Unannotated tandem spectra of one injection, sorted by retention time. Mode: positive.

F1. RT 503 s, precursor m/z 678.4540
#1 184.0693 (999)
#2 351.2422 (151)
#3 185.0739 (100)
#4 678.4521 (76)
#5 352.2468 (32)
#6 124.9996 (31)
#7 325.2672 (27)
#8 305.2367 (26)
#9 351.2914 (20)

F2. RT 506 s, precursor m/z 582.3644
#1 397.3582 (999)
#2 398.3626 (291)
#3 173.0169 (221)
#4 155.0084 (197)
#5 525.1696 (143)
#6 410.3549 (135)
#7 98.9818 (116)
#8 477.3287 (115)
#9 469.1052 (102)
#10 337.0155 (75)
#11 526.1681 (71)
#12 470.1096 (44)
#13 393.0764 (42)
#14 338.0147 (38)
#15 204.0827 (37)
#16 301.1428 (37)
#17 305.3136 (36)
#18 239.0427 (35)
#19 411.3503 (35)
#20 106.0487 (32)
#21 478.3954 (32)
#22 138.0519 (32)
#23 93.0791 (30)
#24 109.0967 (30)
#25 276.0724 (28)
#26 469.3003 (27)
#27 135.1191 (26)
#28 186.0695 (26)

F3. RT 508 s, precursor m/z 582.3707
#1 397.3636 (999)
#2 398.3656 (352)
#3 155.0091 (171)
#4 410.3576 (142)
#5 173.0202 (121)
#6 98.9842 (63)
#7 477.3310 (46)
#8 399.3683 (43)
#9 411.3616 (42)
#10 106.0489 (35)
#11 323.3250 (33)
#12 478.3230 (29)
#13 109.1000 (25)
#14 341.3357 (22)
#15 95.0866 (20)

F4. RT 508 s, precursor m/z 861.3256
#1 184.0727 (999)
#2 204.0845 (333)
#3 603.5275 (295)
#4 186.0718 (250)
#5 138.0530 (169)
#6 283.9969 (121)
#7 205.0865 (117)
#8 168.0642 (106)
#9 127.0583 (94)
#10 185.0747 (94)
#11 321.9355 (92)
#12 435.5341 (92)
#13 366.1306 (89)
#14 104.0686 (86)
#15 395.1924 (86)
#16 144.0662 (85)
#17 240.2374 (85)
#18 261.1884 (85)
#19 517.9192 (84)
#20 126.0534 (82)
#21 506.3495 (82)
#22 604.2658 (82)
#23 498.1172 (81)
#24 383.1852 (80)
#25 351.0951 (79)
#26 504.5083 (79)
#27 521.2157 (79)
#28 609.1522 (79)

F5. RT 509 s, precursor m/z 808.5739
#1 184.0719 (999)
#2 146.9802 (247)
#3 808.5712 (136)
#4 625.5122 (96)
#5 626.5166 (84)
#6 749.4995 (82)
#7 185.0744 (76)
#8 603.5251 (75)
#9 750.5050 (74)
#10 627.5210 (31)
#11 95.0849 (29)
#12 207.9955 (28)
#13 467.2455 (26)
#14 109.0981 (24)
#15 628.5240 (21)
#16 604.5309 (20)
#17 627.6458 (20)

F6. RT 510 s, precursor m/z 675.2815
#1 675.2776 (999)
#2 184.0736 (353)
#3 409.1752 (74)
#4 367.1916 (57)
#5 471.1342 (48)
#6 368.1940 (46)
#7 361.2706 (37)
#8 373.2199 (37)
#9 124.9986 (33)
#10 351.2528 (30)
#11 467.1508 (30)
#12 144.0879 (30)
#13 358.8067 (30)
#14 287.9580 (27)
#15 377.2081 (26)
#16 279.2513 (25)
#17 513.2612 (25)
#18 360.1598 (25)
#19 655.3076 (24)
#20 105.0737 (23)
#21 248.1822 (23)
#22 654.4224 (23)
#23 266.0803 (22)
#24 363.2849 (22)
#25 410.1700 (22)
#26 474.8295 (22)
#27 265.2768 (21)
#28 571.4199 (21)

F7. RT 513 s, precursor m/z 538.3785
#1 397.3616 (999)
#2 398.3654 (278)
#3 366.3674 (178)
#4 367.3740 (62)
#5 399.3705 (61)
#6 216.0602 (57)
#7 173.0174 (46)
#8 198.0513 (35)
#9 137.1294 (35)
#10 111.1150 (35)
#11 98.9838 (25)
#12 155.0075 (25)
#13 324.3441 (22)
#14 520.3674 (21)

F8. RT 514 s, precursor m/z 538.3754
#1 397.3589 (999)
#2 398.3614 (299)
#3 366.3657 (188)
#4 155.0082 (72)
#5 367.3689 (54)
#6 216.0593 (47)
#7 399.3628 (37)
#8 368.3725 (33)
#9 98.9830 (25)
#10 142.0240 (24)
#11 173.0180 (23)

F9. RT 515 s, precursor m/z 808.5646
#1 146.9789 (999)
#2 808.5646 (957)
#3 625.5024 (644)
#4 184.0692 (564)
#5 749.4925 (554)
#6 603.5204 (369)
#7 626.5052 (291)
#8 750.4944 (239)
#9 604.5231 (120)
#10 627.5096 (82)
#11 751.4950 (77)
#12 185.0714 (45)
#13 164.9874 (34)
#14 467.2433 (34)
#15 605.5270 (33)
#16 121.0977 (30)
#17 147.9821 (26)
#18 465.2236 (25)
#19 628.5101 (24)
#20 267.2636 (20)

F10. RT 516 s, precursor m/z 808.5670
#1 146.9794 (999)
#2 808.5660 (792)
#3 625.5031 (661)
#4 749.4929 (635)
#5 184.0700 (467)
#6 603.5213 (254)
#7 750.4962 (238)
#8 626.5059 (217)
#9 604.5245 (113)
#10 627.5088 (66)
#11 751.4977 (65)
#12 147.9832 (30)
#13 467.2453 (29)
#14 469.2599 (26)
#15 265.2440 (25)
#16 465.2269 (24)
#17 605.5305 (22)
#18 806.5480 (22)
#19 164.9890 (21)
#20 185.0731 (20)

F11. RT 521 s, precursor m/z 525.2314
#1 525.2319 (999)
#2 184.0707 (225)
#3 391.1560 (79)
#4 341.3025 (73)
#5 155.0140 (46)
#6 485.2677 (42)
#7 104.1053 (39)
#8 426.1808 (37)
#9 134.1636 (35)
#10 361.1635 (34)
#11 173.0155 (34)
#12 185.0792 (32)
#13 240.0035 (32)
#14 481.6810 (31)
#15 183.0292 (30)
#16 478.3377 (30)
#17 507.2630 (30)
#18 260.0452 (29)
#19 125.0809 (29)
#20 340.1766 (29)
#21 422.2627 (29)
#22 149.0657 (28)
#23 121.1003 (27)
#24 124.9977 (27)
#25 159.1119 (27)
#26 358.1678 (27)
#27 387.2898 (27)
#28 413.2596 (27)

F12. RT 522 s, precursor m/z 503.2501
#1 313.1166 (999)
#2 227.0452 (392)
#3 283.1063 (388)
#4 175.0133 (302)
#5 257.0543 (212)
#6 447.1866 (189)
#7 171.1149 (163)
#8 314.1189 (155)
#9 133.0640 (109)
#10 369.1806 (89)
#11 284.1090 (65)
#12 231.0753 (62)
#13 503.2457 (59)
#14 172.1158 (58)
#15 129.0687 (58)
#16 339.1664 (50)
#17 119.0839 (45)
#18 107.0842 (45)
#19 313.1629 (43)
#20 448.1890 (43)
#21 228.0494 (38)
#22 258.0557 (37)
#23 156.0890 (35)
#24 105.0677 (34)
#25 135.0781 (34)
#26 141.0658 (33)
#27 176.0177 (33)
#28 209.0316 (30)

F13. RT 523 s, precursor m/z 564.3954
#1 525.2308 (999)
#2 423.3776 (375)
#3 526.2337 (264)
#4 424.3819 (145)
#5 313.1154 (129)
#6 448.1907 (67)
#7 392.3863 (58)
#8 447.1838 (50)
#9 525.3162 (44)
#10 283.1084 (43)
#11 98.9856 (42)
#12 95.0853 (41)
#13 391.1510 (40)
#14 133.0667 (35)
#15 151.9798 (34)
#16 339.2168 (33)
#17 525.1616 (32)
#18 119.0843 (30)
#19 503.2481 (29)
#20 107.0852 (29)
#21 504.3421 (29)
#22 564.3975 (27)
#23 425.4118 (27)
#24 527.2363 (27)
#25 187.0015 (27)
#26 323.2278 (27)
#27 315.1185 (26)
#28 216.0602 (25)

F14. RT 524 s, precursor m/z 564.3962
#1 525.2308 (999)
#2 423.3784 (636)
#3 526.2339 (343)
#4 424.3821 (248)
#5 392.3861 (172)
#6 313.1160 (140)
#7 447.1893 (98)
#8 405.3634 (87)
#9 171.1163 (81)
#10 506.3400 (78)
#11 95.0834 (69)
#12 369.1810 (67)
#13 393.3875 (67)
#14 331.3307 (60)
#15 425.3743 (58)
#16 362.1849 (55)
#17 155.0074 (54)
#18 337.1967 (53)
#19 363.3472 (53)
#20 391.1578 (51)
#21 149.1376 (50)
#22 181.0309 (48)
#23 208.1810 (47)
#24 543.2316 (47)
#25 294.0449 (47)
#26 514.1708 (47)
#27 165.1275 (46)
#28 392.1770 (46)

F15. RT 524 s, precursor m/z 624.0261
#1 622.0225 (999)
#2 540.0004 (160)
#3 477.9825 (64)
#4 558.0096 (63)
#5 393.9659 (53)
#6 455.9821 (34)
#7 624.0247 (33)
#8 475.9883 (32)
#9 413.9721 (26)
#10 331.9501 (21)
#11 415.9681 (20)

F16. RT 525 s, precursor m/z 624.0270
#1 622.0204 (999)
#2 539.9975 (138)
#3 477.9823 (65)
#4 393.9645 (48)
#5 558.0054 (42)
#6 455.9819 (30)
#7 475.9848 (29)
#8 624.0248 (26)

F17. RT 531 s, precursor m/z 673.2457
#1 673.2450 (999)
#2 184.0642 (145)
#3 235.0970 (84)
#4 405.1574 (82)
#5 387.1180 (80)
#6 363.3520 (78)
#7 369.1975 (77)
#8 305.0760 (74)
#9 343.2310 (74)
#10 140.0659 (73)
#11 202.9931 (73)
#12 301.0688 (73)
#13 335.0933 (73)
#14 367.1166 (73)
#15 320.0989 (72)
#16 394.2923 (71)
#17 525.5780 (71)
#18 93.0708 (69)
#19 219.1153 (69)
#20 264.2700 (69)
#21 287.1276 (69)
#22 353.3058 (69)
#23 226.1412 (68)
#24 235.1397 (68)
#25 599.2930 (68)
#26 222.9838 (67)
#27 249.1031 (66)
#28 195.0769 (65)

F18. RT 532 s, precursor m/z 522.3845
#1 350.3721 (999)
#2 368.3848 (310)
#3 184.0733 (283)
#4 351.3749 (281)
#5 448.3500 (166)
#6 504.3705 (156)
#7 522.3849 (128)
#8 155.0087 (96)
#9 104.1052 (82)
#10 341.2975 (82)
#11 369.3924 (74)
#12 370.3834 (58)
#13 311.1168 (55)
#14 449.3501 (53)
#15 505.3813 (51)
#16 124.9989 (49)
#17 387.2257 (47)
#18 437.2102 (47)
#19 149.0069 (46)
#20 220.1763 (46)
#21 120.0914 (45)
#22 219.0569 (45)
#23 519.2527 (43)
#24 98.0935 (42)
#25 171.1036 (42)
#26 225.2041 (42)
#27 450.3568 (42)
#28 237.1380 (42)

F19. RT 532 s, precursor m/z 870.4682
#1 204.0845 (999)
#2 186.0736 (337)
#3 264.2646 (265)
#4 138.0535 (179)
#5 536.4949 (171)
#6 126.0538 (147)
#7 168.0632 (146)
#8 518.4847 (129)
#9 366.1348 (121)
#10 144.0639 (102)
#11 537.4987 (90)
#12 205.0876 (88)
#13 350.1403 (84)
#14 519.4890 (62)
#15 265.2696 (60)
#16 252.2654 (57)
#17 506.4879 (51)
#18 520.4963 (43)
#19 282.2750 (35)
#20 139.0567 (32)
#21 187.0768 (30)
#22 206.0904 (28)
#23 367.1383 (28)
#24 512.1902 (26)
#25 351.1420 (26)
#26 272.2544 (24)
#27 698.5453 (23)
#28 861.6014 (22)

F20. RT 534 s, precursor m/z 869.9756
#1 204.0867 (999)
#2 186.0759 (330)
#3 264.2680 (283)
#4 138.0551 (185)
#5 126.0552 (182)
#6 536.5013 (171)
#7 518.4915 (161)
#8 168.0655 (151)
#9 366.1385 (134)
#10 350.1435 (126)
#11 144.0655 (88)
#12 537.5073 (79)
#13 205.0903 (73)
#14 265.2712 (71)
#15 519.4942 (61)
#16 252.2684 (54)
#17 506.4909 (51)
#18 520.5062 (47)
#19 860.6078 (45)
#20 282.2786 (41)
#21 187.0783 (31)
#22 272.2573 (30)
#23 184.0733 (30)
#24 512.1949 (29)
#25 861.6165 (24)
#26 139.0594 (24)
#27 507.4966 (23)
#28 169.0709 (21)

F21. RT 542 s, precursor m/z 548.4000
#1 376.3892 (999)
#2 394.3977 (485)
#3 548.4002 (333)
#4 377.3918 (269)
#5 530.3854 (213)
#6 474.3622 (136)
#7 155.0079 (131)
#8 395.4052 (109)
#9 411.3781 (101)
#10 184.0680 (96)
#11 378.3966 (89)
#12 506.3498 (61)
#13 236.2376 (59)
#14 109.0999 (54)
#15 504.3342 (54)
#16 354.1888 (53)
#17 334.1665 (50)
#18 350.3640 (49)
#19 125.0649 (47)
#20 291.1951 (47)
#21 121.1000 (46)
#22 475.3657 (45)
#23 138.1292 (43)
#24 518.1665 (42)
#25 493.9943 (41)
#26 512.3099 (40)
#27 245.0733 (39)
#28 198.0529 (38)

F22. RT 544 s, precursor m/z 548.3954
#1 376.3844 (999)
#2 377.3900 (362)
#3 394.3962 (350)
#4 548.3937 (297)
#5 155.0108 (156)
#6 395.4014 (126)
#7 530.3843 (120)
#8 474.3609 (92)
#9 378.3884 (90)
#10 380.3830 (79)
#11 334.1641 (68)
#12 506.3470 (64)
#13 211.0856 (63)
#14 98.9841 (57)
#15 401.1772 (55)
#16 225.0353 (54)
#17 146.9808 (54)
#18 396.4038 (52)
#19 123.1131 (50)
#20 507.2963 (50)
#21 504.3367 (49)
#22 243.1426 (46)
#23 411.3748 (46)
#24 270.8560 (42)
#25 401.0376 (42)
#26 478.3120 (40)
#27 331.2069 (40)
#28 489.3839 (38)

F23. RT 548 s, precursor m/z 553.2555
#1 553.2560 (999)
#2 506.3709 (144)
#3 551.4734 (74)
#4 125.0067 (64)
#5 285.0642 (64)
#6 116.0324 (63)
#7 499.3065 (62)
#8 176.9954 (61)
#9 191.1102 (60)
#10 551.4266 (59)
#11 192.0016 (58)
#12 327.2226 (57)
#13 412.3863 (57)
#14 186.0196 (56)
#15 445.2780 (56)
#16 133.0661 (55)
#17 172.9881 (55)
#18 536.5402 (55)
#19 100.8942 (54)
#20 313.2020 (54)
#21 216.0308 (53)
#22 263.0957 (52)
#23 296.1941 (52)
#24 337.1505 (52)
#25 419.1788 (52)
#26 551.3007 (52)
#27 533.2348 (52)
#28 174.9876 (51)

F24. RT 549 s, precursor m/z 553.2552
#1 553.2534 (999)
#2 184.0722 (166)
#3 506.3618 (133)
#4 504.3384 (131)
#5 420.1840 (110)
#6 419.1836 (108)
#7 285.1248 (107)
#8 163.0124 (105)
#9 550.2971 (98)
#10 187.0069 (93)
#11 447.2812 (92)
#12 343.2072 (85)
#13 211.0893 (82)
#14 421.3271 (82)
#15 224.1460 (81)
#16 273.1497 (80)
#17 285.0592 (79)
#18 488.4618 (79)
#19 111.1223 (77)
#20 140.9916 (77)
#21 189.0139 (75)
#22 303.0532 (72)
#23 382.6867 (72)
#24 269.1662 (71)
#25 119.0864 (69)
#26 314.7317 (69)
#27 337.1360 (69)
#28 405.1605 (69)

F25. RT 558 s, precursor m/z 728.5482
#1 337.2663 (999)
#2 339.2840 (719)
#3 184.0712 (402)
#4 175.0312 (297)
#5 137.1309 (286)
#6 392.2822 (210)
#7 390.2783 (208)
#8 508.3532 (192)
#9 264.2579 (181)
#10 506.3491 (181)
#11 338.2715 (163)
#12 578.7773 (161)
#13 341.2924 (157)
#14 588.5393 (152)
#15 458.0768 (148)
#16 410.1238 (134)
#17 306.3210 (132)
#18 506.4011 (132)
#19 189.0907 (130)
#20 351.0280 (130)
#21 405.2234 (130)
#22 590.0892 (128)
#23 139.1096 (126)
#24 196.0750 (126)
#25 123.1184 (124)
#26 175.1443 (124)
#27 294.3067 (122)
#28 305.2812 (122)

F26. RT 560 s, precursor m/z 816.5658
#1 184.0717 (999)
#2 629.5444 (136)
#3 185.0776 (101)
#4 630.5468 (96)
#5 816.5621 (36)
#6 812.5336 (28)
#7 341.3046 (26)
#8 631.5479 (25)
#9 124.9994 (25)
#10 166.0640 (24)
#11 63.0172 (22)
#12 146.9769 (22)
#13 629.4646 (20)

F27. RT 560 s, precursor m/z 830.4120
#1 830.4103 (999)
#2 184.0714 (332)
#3 217.1567 (182)
#4 592.2551 (165)
#5 649.5150 (101)
#6 812.4019 (98)
#7 146.9806 (76)
#8 609.2488 (68)
#9 376.1048 (63)
#10 773.5029 (63)
#11 610.2731 (60)
#12 475.1639 (58)
#13 554.1851 (57)
#14 549.1940 (56)
#15 593.2607 (55)
#16 828.5232 (53)
#17 552.1865 (50)
#18 628.8255 (48)
#19 393.2866 (47)
#20 713.2673 (47)
#21 260.1617 (46)
#22 647.5841 (45)
#23 125.0013 (45)
#24 263.2423 (45)
#25 389.1191 (45)
#26 579.2472 (43)
#27 219.1609 (42)
#28 650.5226 (42)

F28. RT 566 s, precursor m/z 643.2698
#1 643.2694 (999)
#2 236.9350 (159)
#3 115.9604 (154)
#4 213.9240 (147)
#5 156.9852 (108)
#6 195.9120 (78)
#7 264.2655 (78)
#8 231.9315 (59)
#9 192.9165 (52)
#10 466.2731 (46)
#11 386.1827 (44)
#12 293.1971 (42)
#13 112.9660 (41)
#14 191.1728 (41)
#15 254.9437 (41)
#16 441.2505 (38)
#17 151.9837 (37)
#18 297.1244 (37)
#19 221.0812 (37)
#20 287.1363 (36)
#21 423.2357 (36)
#22 338.0163 (35)
#23 640.4773 (35)
#24 167.0270 (34)
#25 640.4320 (34)
#26 337.3405 (34)
#27 438.2520 (34)
#28 444.1573 (34)

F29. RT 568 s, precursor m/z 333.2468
#1 135.1032 (999)
#2 121.0893 (719)
#3 107.0761 (589)
#4 95.0760 (584)
#5 149.1170 (454)
#6 333.2483 (432)
#7 91.0462 (345)
#8 177.1481 (265)
#9 143.0755 (263)
#10 249.1654 (260)
#11 136.1056 (257)
#12 123.1041 (247)
#13 263.1743 (239)
#14 105.0622 (235)
#15 149.0824 (234)
#16 189.1473 (225)
#17 145.0872 (210)
#18 133.0883 (209)
#19 235.1425 (195)
#20 130.0672 (188)
#21 191.1630 (182)
#22 163.1358 (180)
#23 135.1263 (177)
#24 220.1905 (170)
#25 161.1138 (168)
#26 201.1415 (168)
#27 185.1158 (167)
#28 177.1136 (163)

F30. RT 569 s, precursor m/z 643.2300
#1 643.2300 (999)
#2 115.9531 (93)
#3 195.9047 (80)
#4 623.2473 (66)
#5 371.1902 (46)
#6 236.9187 (43)
#7 399.2664 (37)
#8 453.2297 (36)
#9 185.0624 (35)
#10 213.9092 (35)
#11 109.0638 (33)
#12 291.1675 (32)
#13 200.0654 (31)
#14 377.2058 (31)
#15 210.9211 (31)
#16 417.2661 (31)
#17 641.2977 (30)
#18 137.0871 (29)
#19 140.0586 (29)
#20 601.9537 (29)
#21 133.9656 (29)
#22 156.9711 (29)
#23 584.1891 (29)
#24 224.9618 (29)
#25 390.0894 (28)
#26 466.2579 (28)
#27 641.1216 (28)
#28 223.1083 (28)

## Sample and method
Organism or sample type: Homo sapiens
Mass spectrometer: maXis
Method: organic extract, maXis
Material: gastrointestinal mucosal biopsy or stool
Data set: Human dataset
